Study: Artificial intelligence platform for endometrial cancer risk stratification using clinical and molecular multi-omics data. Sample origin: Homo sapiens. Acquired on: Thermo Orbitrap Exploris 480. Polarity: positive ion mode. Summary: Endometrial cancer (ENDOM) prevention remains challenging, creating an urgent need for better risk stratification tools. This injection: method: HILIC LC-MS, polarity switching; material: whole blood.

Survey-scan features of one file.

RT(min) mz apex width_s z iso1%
6.03 474.803 9.4e5 19 - -
6.03 884.183 9.2e5 12 - -
6.03 179.877 9.1e5 25 - -
6.03 822.702 9.0e5 11 - -
6.03 679.671 9.0e5 6 - -
6.03 992.572 8.9e5 4 - -
6.03 1021.592 8.7e5 8 1 100
6.03 726.724 8.3e5 18 - -
6.03 1012.538 7.9e5 4 1 83
6.03 875.129 7.6e5 2 1 82
6.03 1058.593 7.6e5 9 - -
6.03 922.677 7.5e5 9 - -
6.03 512.874 7.4e5 19 - -
6.03 1070.583 7.3e5 8 - -
6.03 686.728 7.2e5 14 - -
6.03 1142.530 7.1e5 6 - -
6.03 795.619 7.1e5 5 - -
6.03 1072.578 6.8e5 5 - -
6.03 826.139 6.7e5 5 - -
6.03 886.678 6.6e5 3 - -
6.03 758.182 6.2e5 5 - -
6.03 490.834 5.9e5 18 - -
6.03 750.723 5.6e5 11 - -
6.03 1092.540 5.5e5 4 - -
6.03 788.699 5.1e5 4 - -
6.03 777.149 4.9e5 8 - -
6.03 974.103 4.9e5 3 2 158
6.03 356.855 4.7e5 7 - -
6.03 214.084 4.6e5 6 - -
6.04 624.750 5.6e6 19 1 10
6.04 1000.626 4.3e6 7 1 34
6.04 902.650 4.1e6 8 1 53
6.04 722.727 4.0e6 9 - -
6.04 1100.601 3.2e6 8 1 29
6.04 292.882 2.6e6 21 - -
6.04 528.771 2.6e6 10 - -
6.04 586.813 2.6e6 17 - -
6.04 756.683 2.6e6 7 1 61
6.04 785.704 2.0e6 7 - -
6.04 834.694 2.0e6 7 - -
6.04 854.661 1.9e6 7 - -
6.04 855.660 1.9e6 7 1 43
6.04 905.648 1.8e6 7 1 77
6.04 918.680 1.8e6 9 - -
6.04 923.617 1.7e6 5 1 93
6.04 776.650 1.7e6 6 1 78
6.04 112.896 1.6e6 11 - -
6.04 952.637 1.5e6 7 1 86
6.04 1140.535 1.5e6 5 - -
6.04 853.661 1.4e6 7 - -
6.04 784.705 1.3e6 7 - -
6.04 973.604 1.3e6 10 1 59
6.04 934.670 1.2e6 7 - -
6.04 882.682 1.2e6 6 - -
6.04 166.951 1.2e6 19 - -
6.04 972.606 1.2e6 9 - -
6.04 960.616 1.0e6 6 - -
6.04 318.878 9.7e5 16 - -
6.04 951.638 9.3e5 7 - -
6.04 726.663 9.1e5 9 - -
6.04 1056.593 8.7e5 7 - -
6.04 657.707 8.5e5 3 - -
6.04 787.204 8.0e5 6 2 104
6.04 922.618 8.0e5 8 - -
6.04 893.596 7.4e5 4 - -
6.04 806.173 7.2e5 15 1 66
6.04 514.833 6.5e5 9 - -
6.04 1120.567 5.7e5 5 - -
6.04 737.217 5.5e5 7 - -
6.04 308.850 5.3e5 5 - -
6.04 332.920 5.0e5 5 - -
6.04 74.307 4.6e5 4 - -
6.04 856.162 4.6e5 5 - -
6.05 584.814 4.7e6 18 - -
6.05 194.905 2.7e6 21 - -
6.05 724.726 2.6e6 12 - -
6.05 388.861 1.4e6 15 - -
6.05 1062.663 1.3e6 7 - -
6.05 815.726 1.1e6 6 - -
6.05 775.652 9.9e5 21 - -
6.05 954.139 9.9e5 4 2 73
6.05 288.075 9.1e5 4 - -
6.05 434.868 8.7e5 11 - -
6.05 1051.613 8.6e5 7 - -
6.05 738.714 7.9e5 10 - -
6.05 688.726 7.3e5 12 - -
6.05 74.085 6.6e5 10 - -
6.05 836.191 6.0e5 11 2 162
6.05 984.656 5.5e5 5 - -
6.05 953.136 4.9e5 5 - -
6.06 960.691 5.5e6 7 1 31
6.06 177.879 3.8e6 28 - -
6.06 363.986 3.4e6 6 - -
6.06 920.757 2.5e6 8 - -
6.06 1031.651 2.1e6 6 1 32
6.06 883.682 1.9e6 7 1 83
6.06 820.703 1.5e6 8 - -
6.06 920.679 1.3e6 9 1 34
6.06 814.727 1.3e6 7 - -
6.06 326.031 1.2e6 5 - -
